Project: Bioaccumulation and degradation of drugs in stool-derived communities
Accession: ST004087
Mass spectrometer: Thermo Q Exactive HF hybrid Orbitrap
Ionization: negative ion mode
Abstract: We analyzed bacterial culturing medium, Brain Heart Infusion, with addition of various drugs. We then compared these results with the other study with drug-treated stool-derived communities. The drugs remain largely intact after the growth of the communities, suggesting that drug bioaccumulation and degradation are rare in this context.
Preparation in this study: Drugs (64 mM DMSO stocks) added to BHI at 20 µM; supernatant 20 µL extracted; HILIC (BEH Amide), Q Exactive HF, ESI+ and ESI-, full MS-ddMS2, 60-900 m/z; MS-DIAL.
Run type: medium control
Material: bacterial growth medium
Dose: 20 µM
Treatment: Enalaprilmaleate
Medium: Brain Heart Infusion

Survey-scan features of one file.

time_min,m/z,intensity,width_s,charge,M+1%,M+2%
0.51,347.161,1.5e5,3,-,-,-
0.51,182.101,1.4e5,6,-,-,-
0.51,201.090,1.4e5,2,-,-,-
0.51,273.044,1.4e5,2,-,-,-
0.51,162.055,1.1e6,7,1,10,-
0.51,172.061,9.1e5,2,-,-,-
0.51,285.146,7.5e5,4,1,17,-
0.51,314.123,2.8e5,2,-,-,-
0.51,268.117,2.7e5,2,-,-,-
0.51,387.214,2.4e5,2,-,-,-
0.51,201.113,2.3e5,3,-,-,-
0.51,138.019,2.2e5,5,-,-,-
0.51,232.101,2.0e5,3,-,-,-
0.51,435.214,1.6e5,2,-,-,-
0.51,341.136,1.5e5,2,-,-,-
0.51,236.105,1.3e5,3,-,-,-
0.52,218.049,1.3e6,2,1,9,-
0.52,68.995,1.0e6,8,-,-,-
0.52,343.049,8.9e5,2,-,-,-
0.52,197.045,5.9e5,3,-,-,-
0.52,255.171,5.3e5,4,-,-,-
0.52,113.024,4.8e5,3,-,-,-
0.52,163.039,4.7e5,3,-,-,-
0.52,157.050,4.6e5,3,-,-,-
0.52,124.040,3.8e5,8,-,-,-
0.52,199.058,3.7e5,4,-,-,-
0.52,345.047,2.9e5,2,-,-,-
0.52,370.068,2.6e5,2,-,-,-
0.52,256.119,2.6e5,2,-,-,-
0.52,435.032,2.6e5,2,-,-,-
0.52,231.160,2.5e5,2,-,-,-
0.52,248.129,2.3e5,3,-,-,-
0.52,194.996,2.2e5,2,-,-,-
0.52,269.187,1.8e5,3,-,-,-
0.52,181.061,1.8e5,2,-,-,-
0.52,267.135,1.7e5,3,-,-,-
0.52,254.103,1.6e5,5,-,-,-
0.52,302.140,1.5e5,5,-,-,-
0.52,331.133,1.4e5,3,-,-,-
0.52,199.097,1.4e5,2,-,-,-
0.52,196.098,1.3e5,4,-,-,-
0.53,153.066,1.4e6,5,-,-,-
0.53,187.097,1.2e6,2,-,-,-
0.53,117.055,1.1e6,2,-,-,-
0.53,225.124,7.8e5,4,1,13,-
0.53,354.240,7.3e5,3,-,-,-
0.53,128.948,7.2e5,2,-,-,-
0.53,271.130,6.3e5,4,-,-,-
0.53,224.093,4.3e5,3,-,-,-
0.53,230.082,4.1e5,2,-,-,-
0.53,159.066,4.0e5,2,-,-,-
0.53,259.192,3.6e5,2,-,-,-
0.53,391.034,3.4e5,2,-,-,-
0.53,297.146,2.7e5,3,-,-,-
0.53,143.034,2.7e5,3,-,-,-
0.53,174.059,2.7e5,2,-,-,-
0.53,423.084,2.2e5,2,-,-,-
0.53,292.119,2.1e5,5,-,-,-
0.53,396.214,2.0e5,2,-,-,-
0.53,119.975,1.9e5,2,-,-,-
0.53,85.065,1.7e5,3,-,-,-
0.53,289.156,1.7e5,8,-,-,-
0.53,464.163,1.5e5,2,-,-,-
0.53,388.224,1.5e5,2,-,-,-
0.53,213.994,1.4e5,2,-,-,-
0.53,205.009,1.4e5,6,-,-,-
0.53,272.000,1.3e5,2,-,-,-
0.53,322.177,1.3e5,4,-,-,-
0.53,256.113,1.3e5,2,-,-,-
0.53,127.039,1.4e6,4,-,-,-
0.53,238.108,7.1e5,6,1,16,-
0.53,152.035,5.4e5,2,-,-,-
0.53,110.024,5.3e5,2,-,-,-
0.53,139.003,5.2e5,2,-,-,-
0.53,283.130,3.8e5,3,-,-,-
0.53,93.034,3.6e5,4,-,-,-
0.53,230.996,3.5e5,3,-,-,-
0.53,177.040,3.3e5,5,-,-,-
0.53,273.125,2.5e5,5,-,-,-
0.53,273.088,2.2e5,8,-,-,-
0.53,253.119,1.8e5,3,-,-,-
0.53,340.224,1.6e5,6,-,-,-
0.53,363.029,1.4e5,3,-,-,-
0.54,167.046,1.3e6,2,-,-,-
0.54,329.234,2.5e5,3,-,-,-
0.54,512.148,2.4e5,2,-,-,-
0.54,143.071,1.8e5,7,-,-,-
0.54,239.869,1.6e5,2,-,-,-
0.54,190.894,1.5e5,2,-,-,-
0.54,275.845,1.4e5,4,-,-,-
0.54,277.842,1.3e5,4,-,-,-
0.55,129.019,8.8e5,3,-,-,-
0.55,220.947,7.0e5,3,-,-,-
0.55,173.081,4.8e5,3,-,-,-
0.55,188.897,3.5e5,2,-,-,-
0.55,309.146,2.6e5,4,-,-,-
0.55,222.944,2.0e5,4,-,-,-
0.55,358.166,1.9e5,6,-,-,-
0.55,544.197,1.4e5,2,-,-,-
0.55,210.077,1.2e6,3,1,10,-
